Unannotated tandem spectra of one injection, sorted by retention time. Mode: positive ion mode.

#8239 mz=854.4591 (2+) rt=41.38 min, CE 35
562.3036[4],
574.0989[12],
580.5679[4],
616.1570[7],
630.1201[15],
647.6272[3],
665.6255[11],
674.4345[6],
687.6190[30],
696.1984[100],
723.2715[20],
731.7029[66],
732.6304[4],
739.1150[11],
774.6417[3],
779.5015[10],
780.2092[9],
788.4964[51],
789.2634[43],
821.5325[8],
837.1402[8],
846.0923[13],
887.4726[4],
920.4470[4],
1014.6121[4],
1129.8612[5],
1130.7653[3],
1146.6384[16],
1147.7068[10],
1159.5498[4],
1258.6688[3],
1259.6461[3],
1349.6901[3],
1373.7911[4],
1390.7423[9],
1391.7708[7]

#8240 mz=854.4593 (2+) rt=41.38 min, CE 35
562.3554[4],
573.9414[10],
580.5480[5],
615.8847[4],
620.9468[3],
630.0358[10],
630.6840[4],
656.6475[4],
665.6212[14],
674.5339[5],
687.4481[28],
688.7035[4],
689.6317[3],
696.0591[100],
722.8922[21],
723.5565[7],
731.6503[63],
739.1063[14],
774.4846[4],
779.6262[11],
788.6556[95],
821.4776[6],
837.2629[7],
845.8807[3],
887.5555[3],
920.6960[5],
1014.5994[5],
1034.4771[6],
1129.6646[8],
1146.6459[28],
1147.6649[8],
1159.6565[5],
1348.7379[6],
1373.8210[6],
1390.7516[16],
1391.7416[5]

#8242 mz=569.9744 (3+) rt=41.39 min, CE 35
219.0952[3],
247.0902[7],
318.1924[3],
464.6382[2],
488.1257[15],
647.4777[1],
696.1646[64],
722.9366[1],
731.6697[100],
781.0550[2]

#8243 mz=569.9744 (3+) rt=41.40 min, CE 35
219.1414[4],
247.1012[7],
318.1110[5],
464.5342[2],
488.2169[18],
696.1699[55],
697.0384[5],
723.1909[1],
731.7448[100],
781.1225[1]

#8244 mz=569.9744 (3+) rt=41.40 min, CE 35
219.1531[4],
247.0260[9],
248.0709[1],
318.0658[5],
464.5128[3],
488.2315[20],
687.4396[1],
696.2282[59],
697.1125[9],
731.7398[100],
732.6313[17],
781.3445[2]

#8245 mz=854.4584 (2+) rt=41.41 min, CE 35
508.1290[3],
542.4335[4],
562.3246[4],
573.9324[13],
616.0890[7],
630.0962[15],
656.4437[4],
665.6201[9],
674.5587[7],
687.5647[22],
696.0804[100],
723.1038[21],
724.2149[3],
731.7186[58],
738.9827[9],
762.0410[3],
774.4399[4],
779.4183[5],
780.1105[5],
788.5072[72],
789.1941[27],
821.5750[8],
837.1619[10],
845.9118[4],
887.5145[4],
920.6174[5],
1014.7241[7],
1034.5181[5],
1129.6909[7],
1146.6741[25],
1147.7908[7],
1159.5642[7],
1258.8424[5],
1373.6462[5],
1390.7632[12],
1391.8104[5]

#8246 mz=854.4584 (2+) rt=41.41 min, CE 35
562.2375[6],
574.0709[9],
580.9702[4],
616.2104[9],
621.2066[4],
630.0727[14],
665.6187[10],
674.4965[5],
687.4109[15],
688.1058[13],
696.1982[100],
697.0726[5],
722.9465[17],
723.6946[9],
731.7217[64],
739.0899[14],
774.6724[7],
779.6841[14],
788.5247[67],
789.1556[51],
821.4923[5],
837.2966[6],
846.1732[18],
887.4539[3],
920.5906[5],
1014.5967[4],
1034.5547[3],
1129.5775[6],
1146.7043[17],
1147.7294[5],
1159.5564[3],
1259.7147[4],
1348.7290[4],
1373.7720[3],
1390.7706[12],
1391.8121[5]

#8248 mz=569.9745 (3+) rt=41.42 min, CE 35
219.0952[4],
247.0486[10],
248.1605[1],
318.1156[5],
464.5589[2],
488.2766[20],
524.6428[1],
647.6989[1],
696.1965[62],
697.0891[8],
722.8776[1],
723.6753[1],
731.7159[100],
732.6032[16],
781.2684[2]

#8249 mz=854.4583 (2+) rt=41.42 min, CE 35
534.4033[4],
562.3452[4],
565.3858[3],
573.9490[8],
574.5510[3],
580.5706[4],
615.9937[6],
621.0033[5],
629.9080[11],
630.6060[6],
647.6990[4],
665.4808[12],
674.4042[7],
687.5875[34],
689.7569[4],
696.0002[65],
696.6170[17],
723.1557[22],
731.6697[56],
739.1263[18],
779.4905[10],
780.1057[5],
788.6609[100],
821.5114[7],
837.2083[10],
887.4374[3],
920.5225[4],
1014.6568[5],
1129.6110[8],
1146.6455[23],
1147.8156[8],
1159.7764[7],
1258.8075[4],
1373.7590[6],
1390.7306[13],
1391.8799[6]

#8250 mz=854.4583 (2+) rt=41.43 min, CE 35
562.3459[4],
574.0696[14],
580.7316[6],
615.9711[6],
621.1379[5],
630.1819[13],
665.5046[8],
666.1385[5],
674.4924[5],
687.3493[18],
688.2286[11],
696.1736[100],
697.0319[6],
722.8605[10],
723.6129[14],
731.6518[56],
732.4833[4],
739.2072[13],
779.7268[13],
788.8043[97],
821.4665[4],
836.9712[5],
845.8875[11],
887.3780[4],
1014.7148[4],
1035.5962[4],
1129.7195[5],
1146.5830[19],
1147.6659[10],
1159.5852[4],
1258.7173[5],
1348.6224[5],
1373.7001[4],
1374.8531[5],
1390.7476[9],
1391.8782[6]

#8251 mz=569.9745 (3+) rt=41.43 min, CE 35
219.0906[6],
220.1713[1],
247.0301[16],
248.1409[2],
318.1477[7],
319.2022[2],
464.7076[3],
488.3259[37],
524.7393[2],
695.9783[52],
696.6501[56],
697.5822[5],
723.1259[1],
731.5367[79],
732.1509[100],
733.1284[8],
781.3478[3],
782.2035[1]

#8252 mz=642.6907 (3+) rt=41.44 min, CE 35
249.0946[7],
277.1000[9],
278.0417[1],
377.0800[3],
405.1252[4],
406.2778[1],
462.3544[3],
465.0385[1],
478.2348[2],
521.8321[2],
530.5378[1],
544.9707[20],
551.0167[14],
578.5477[9],
579.5554[1],
605.4168[4],
608.5784[2],
628.1498[3],
733.2656[29],
734.2051[4],
761.7947[100],
762.7550[7],
764.2119[2],
817.2701[53],
818.0540[9],
819.0084[1],
825.5967[67],
826.2303[63],
907.2575[6],
908.1448[1],
912.4055[1],
1833.6141[1],
1859.1808[1],
1901.6383[1],
1918.7600[2],
1920.5275[2]

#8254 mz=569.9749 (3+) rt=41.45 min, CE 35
219.1420[4],
247.0496[8],
248.0912[1],
318.0643[6],
319.0620[1],
465.0396[2],
488.3282[23],
524.9438[1],
696.2133[57],
697.0944[15],
722.9862[1],
731.7644[100],
732.7064[22],
781.2701[2]

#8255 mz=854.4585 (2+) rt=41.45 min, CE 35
562.4474[4],
574.1503[16],
580.5648[4],
616.1854[7],
630.1564[15],
665.6692[13],
674.5122[7],
687.4565[15],
688.0906[18],
689.3177[4],
696.0145[72],
696.6951[48],
722.9050[14],
723.6713[13],
731.4933[35],
732.1693[40],
739.2017[20],
774.9127[4],
779.7133[13],
788.7878[100],
789.6376[12],
821.4836[6],
837.0682[6],
837.9113[4],
845.9441[22],
846.6942[7],
915.6633[4],
920.5577[5],
1129.5587[4],
1146.6345[17],
1147.6658[12],
1159.6882[4],
1258.6979[4],
1374.0575[5],
1390.7380[8],
1391.7938[8]

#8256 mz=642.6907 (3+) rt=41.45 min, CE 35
249.1479[5],
276.9706[7],
278.1161[1],
377.1230[2],
405.2208[4],
462.3580[2],
464.8215[1],
478.1942[1],
521.9277[1],
544.9782[19],
550.9079[10],
578.6606[7],
605.3984[6],
608.5184[2],
628.0507[2],
633.5143[1],
733.1987[23],
734.1111[4],
761.5165[41],
762.1420[43],
763.4711[2],
817.2314[40],
818.0750[5],
818.9359[1],
825.8279[100],
826.7579[10],
827.7598[2],
907.2920[6],
912.4004[2],
1789.6359[1],
1822.9021[4],
1868.2365[6],
1924.6858[16]

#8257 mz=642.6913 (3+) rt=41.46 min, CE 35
249.1616[4],
277.1541[6],
377.2418[2],
405.2317[3],
462.2996[2],
464.7661[1],
478.2711[1],
489.2051[1],
522.1182[4],
544.8881[18],
550.8495[12],
578.5331[9],
605.2086[4],
628.1609[5],
633.4620[2],
733.2112[26],
761.7261[75],
762.7819[4],
763.9849[1],
771.3155[1],
817.0217[35],
817.6564[12],
818.6039[1],
825.7540[100],
827.0825[2],
889.7683[1],
907.3064[6],
912.2824[2],
1020.7585[1],
1924.6193[2]

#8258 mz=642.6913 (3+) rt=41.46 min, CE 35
249.1568[5],
277.0665[9],
377.0892[1],
405.1712[4],
406.4036[1],
462.2355[3],
465.1736[3],
478.2975[2],
521.8938[2],
545.0856[16],
551.0244[15],
578.6587[9],
579.4971[2],
605.3148[6],
608.7355[2],
628.2492[4],
733.2576[27],
734.3527[2],
761.7782[80],
762.6479[18],
763.6288[2],
764.8113[2],
816.7309[9],
817.5961[51],
825.7890[100],
826.7158[18],
827.9819[1],
906.9979[4],
907.7566[5],
911.9636[1],
912.9957[2],
1155.7188[1],
1848.4890[3],
1908.4608[1],
1920.4913[5],
1925.6740[3]

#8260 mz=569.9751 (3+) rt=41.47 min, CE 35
219.1712[4],
247.0175[9],
248.0831[2],
318.2240[6],
464.6639[2],
488.2584[20],
489.1464[2],
630.2297[1],
665.9826[1],
696.2416[68],
697.1544[14],
698.2552[1],
723.2386[2],
731.7710[100],
732.6873[24],
781.2140[1]

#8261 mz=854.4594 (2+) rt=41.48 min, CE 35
562.4033[4],
573.8697[6],
574.5378[12],
580.5336[5],
616.2253[5],
630.1567[14],
647.6474[4],
665.7867[10],
674.5468[7],
687.4242[17],
688.1188[16],
696.2169[100],
697.0963[16],
723.1492[22],
724.1551[7],
731.6660[56],
732.5444[13],
739.2167[16],
774.6625[4],
779.6511[12],
788.8344[93],
789.7084[11],
821.6201[8],
837.3020[8],
846.1530[37],
887.4614[3],
1129.5725[4],
1146.6455[14],
1147.6306[12],
1159.7631[4],
1160.7164[4],
1348.5970[4],
1373.8362[4],
1390.8119[10],
1391.8145[7],
1392.6552[4]

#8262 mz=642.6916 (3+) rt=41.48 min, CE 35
249.1011[4],
277.1745[7],
278.0604[1],
292.2377[1],
377.4358[1],
379.2533[1],
405.1863[4],
462.2946[3],
521.9289[3],
545.0074[14],
550.9333[16],
551.7319[1],
578.4326[8],
579.2762[2],
605.3571[6],
628.0085[2],
629.0479[2],
733.2122[24],
734.2346[4],
761.4922[45],
762.1354[42],
763.0881[2],
771.5106[1],
817.2520[50],
818.1910[6],
825.7938[100],
826.6686[13],
827.9748[1],
889.9190[2],
906.9849[6],
907.5891[3],
908.2625[1],
912.2632[1],
928.5593[1],
1156.9451[2],
1892.5994[2]

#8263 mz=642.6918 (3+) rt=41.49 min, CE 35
249.1166[6],
276.9848[6],
377.2555[2],
405.2587[4],
462.2183[3],
465.1428[1],
478.2307[2],
489.3414[1],
522.0543[1],
544.9568[16],
550.9019[9],
578.4976[9],
605.2772[5],
608.4125[2],
627.9340[2],
628.6673[2],
733.2107[32],
761.7244[84],
762.7986[3],
817.1639[58],
818.1627[2],
825.7565[100],
826.8314[2],
884.4355[1],
907.0922[4],
912.6624[1],
928.5266[2],
1904.1366[4],
1925.3663[2]

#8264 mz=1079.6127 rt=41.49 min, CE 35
537.4755[1],
620.6048[2],
636.5072[3],
638.4995[4],
746.5473[3],
764.5355[8],
812.6248[2],
829.8083[2],
830.5459[6],
831.4825[1],
834.5422[5],
837.4260[2],
847.5906[10],
848.6100[9],
852.5669[100],
865.4722[38],
965.6401[2],
1044.5715[3],
1061.5977[14],
1062.5754[3]

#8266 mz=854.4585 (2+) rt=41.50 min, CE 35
562.3777[4],
574.0682[14],
580.6123[5],
581.5709[4],
630.1956[21],
647.7194[4],
665.7142[11],
674.4731[5],
687.6279[32],
688.6132[7],
696.1744[100],
697.0381[20],
723.1511[23],
731.7066[63],
732.6166[14],
739.1696[14],
779.6900[14],
788.7068[94],
789.6478[16],
821.5559[9],
822.4197[4],
837.4464[8],
846.0101[22],
846.7669[4],
915.5662[4],
920.6027[5],
1034.4688[4],
1129.5863[5],
1146.7388[18],
1147.7145[14],
1148.8232[5],
1159.5499[6],
1160.6061[4],
1258.7240[4],
1390.7455[9],
1391.7675[12]

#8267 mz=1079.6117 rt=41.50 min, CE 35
537.4532[2],
620.5057[2],
636.5545[3],
638.3708[6],
746.4824[2],
747.4437[1],
755.4649[1],
764.5760[9],
812.5442[1],
830.4882[8],
831.5012[1],
834.5161[6],
837.6664[2],
847.5201[10],
848.4945[13],
852.5441[100],
865.5358[40],
965.5948[2],
1044.5013[3],
1061.5676[12],
1062.5615[3]

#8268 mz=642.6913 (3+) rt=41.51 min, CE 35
249.1705[4],
277.1428[6],
405.2430[3],
462.3309[2],
478.2853[2],
522.1159[1],
544.8547[13],
550.9068[11],
578.4327[7],
579.1001[2],
605.1938[3],
608.5632[1],
628.0378[5],
733.0667[18],
733.6677[6],
761.6934[71],
762.6870[3],
816.9896[33],
817.6017[17],
825.7327[100],
826.8663[2],
884.5512[1],
889.8123[1],
907.0222[4],
907.7375[2],
928.6340[1],
1020.4473[1],
1155.8282[1],
1582.2654[1],
1780.4167[3],
1882.9984[4]

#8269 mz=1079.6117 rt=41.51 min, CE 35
537.3469[2],
620.5100[2],
636.4020[3],
637.5232[2],
638.3922[6],
639.3966[2],
729.4551[1],
746.4783[2],
747.4727[2],
764.4900[9],
765.5173[3],
830.5411[7],
831.6190[4],
834.5579[5],
835.5803[3],
837.5956[2],
847.5017[10],
848.5231[14],
849.5701[5],
852.5354[100],
853.5548[42],
865.5057[46],
866.5176[16],
965.5120[2],
966.6027[2],
1044.5488[4],
1045.7129[1],
1061.5309[14],
1062.5682[10],
1063.6890[2]

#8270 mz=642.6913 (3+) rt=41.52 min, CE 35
249.1106[4],
250.1525[2],
277.0861[8],
278.1060[1],
379.1369[1],
405.2508[4],
434.3512[1],
462.3155[4],
464.8887[1],
478.1818[1],
522.1104[2],
530.3535[2],
545.0800[21],
550.9003[16],
551.5341[2],
578.5811[6],
579.4803[1],
605.3282[3],
608.4736[2],
628.0556[3],
733.0363[11],
733.8046[18],
761.7800[85],
762.7057[12],
763.6802[2],
816.6329[7],
817.3367[49],
818.2034[7],
825.7811[100],
826.5922[19],
827.3065[4],
907.0891[3],
907.7273[3],
912.3181[5],
1902.6554[4],
1926.9894[6]

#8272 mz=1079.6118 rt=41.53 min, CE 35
537.4075[1],
620.5787[2],
636.5034[3],
638.4735[5],
746.3827[2],
764.4612[8],
812.4791[1],
830.5004[5],
834.5242[5],
837.6902[2],
847.5184[9],
848.4353[10],
852.5414[100],
865.4966[38],
965.6561[2],
1044.4552[3],
1061.6162[14],
1062.6788[2]

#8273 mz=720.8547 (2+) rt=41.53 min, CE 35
261.2077[5],
333.9965[1],
424.2316[1],
481.2010[4],
540.4077[3],
588.1426[1],
589.1052[1],
590.8945[8],
594.3486[2],
597.9508[2],
604.8969[3],
613.8932[100],
614.9641[2],
633.4386[5],
638.4660[4],
647.3734[46],
663.3550[2],
702.7840[2],
711.8880[3],
847.4249[3],
913.4641[1],
960.5495[27],
1017.5605[7],
1162.7858[1],
1180.6301[42],
1181.5206[1],
1226.6888[6],
1293.8390[3]

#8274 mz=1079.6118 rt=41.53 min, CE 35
537.3765[1],
538.4147[1],
620.4539[2],
636.4431[3],
638.4776[6],
639.5383[2],
746.5358[3],
747.4476[1],
764.4468[8],
765.5559[4],
829.8315[2],
830.5914[7],
831.4639[3],
834.5844[4],
835.5688[3],
837.5754[2],
838.6180[1],
847.5101[7],
848.5171[15],
849.5717[5],
852.5895[100],
853.5448[49],
865.5216[41],
866.5148[16],
965.6284[2],
1044.5660[4],
1045.5593[2],
1061.5703[12],
1062.5693[12],
1063.5801[2]

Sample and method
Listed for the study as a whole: food metagenome, blank sample
Instrument: LTQ-FT (Thermo Fisher Scientific)
Sample: food: Cheeses (processed); organism: food metagenome
Dataset: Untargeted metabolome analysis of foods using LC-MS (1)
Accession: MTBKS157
